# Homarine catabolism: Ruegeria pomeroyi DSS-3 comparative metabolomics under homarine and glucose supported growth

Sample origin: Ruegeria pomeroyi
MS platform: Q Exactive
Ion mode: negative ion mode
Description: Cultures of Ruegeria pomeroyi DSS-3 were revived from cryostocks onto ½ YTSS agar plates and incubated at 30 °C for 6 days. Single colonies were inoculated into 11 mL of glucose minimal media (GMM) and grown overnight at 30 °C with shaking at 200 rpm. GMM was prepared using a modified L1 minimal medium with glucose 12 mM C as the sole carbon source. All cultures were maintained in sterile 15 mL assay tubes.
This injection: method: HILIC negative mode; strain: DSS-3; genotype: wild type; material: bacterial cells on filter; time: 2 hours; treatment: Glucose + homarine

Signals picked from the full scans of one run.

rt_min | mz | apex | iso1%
24.76 | 247.0836 | 8.0e4 | -
24.76 | 252.0738 | 5.5e4 | -
24.78 | 137.0458 | 2.7e5 | -
24.78 | 96.0443 | 1.2e5 | -
24.78 | 274.0948 | 7.5e4 | -
24.78 | 223.0471 | 5.8e4 | -
24.78 | 250.9476 | 5.0e4 | -
24.78 | 152.0344 | 4.7e4 | -
24.79 | 194.0681 | 5.9e4 | -
24.79 | 228.0697 | 5.5e4 | -
24.81 | 262.9076 | 8.6e4 | -
24.81 | 94.0116 | 7.2e4 | -
24.83 | 165.0410 | 3.1e5 | -
24.83 | 198.0516 | 1.8e5 | -
24.83 | 114.0549 | 7.7e4 | -
24.83 | 177.0297 | 7.4e4 | -
24.83 | 322.0796 | 6.4e4 | -
24.83 | 163.0699 | 6.0e4 | -
24.83 | 141.0404 | 4.8e4 | -
24.84 | 203.0934 | 7.7e4 | -
24.84 | 75.0269 | 7.6e4 | -
24.84 | 145.0398 | 6.6e4 | -
24.86 | 61.0167 | 3.0e5 | -
24.86 | 200.0672 | 8.8e4 | -
24.87 | 234.0632 | 7.5e4 | -
24.87 | 82.9598 | 7.4e4 | -
24.87 | 328.9254 | 6.1e4 | -
24.87 | 63.9995 | 6.0e4 | -
24.89 | 192.0522 | 1.0e5 | -
24.90 | 142.0613 | 1.4e5 | -
24.90 | 61.0165 | 1.4e5 | -
24.90 | 78.9578 | 5.8e4 | -
24.90 | 234.0996 | 5.6e4 | -
24.90 | 222.0630 | 5.3e4 | -
24.92 | 160.0509 | 4.1e5 | -
24.92 | 211.0833 | 7.4e4 | -
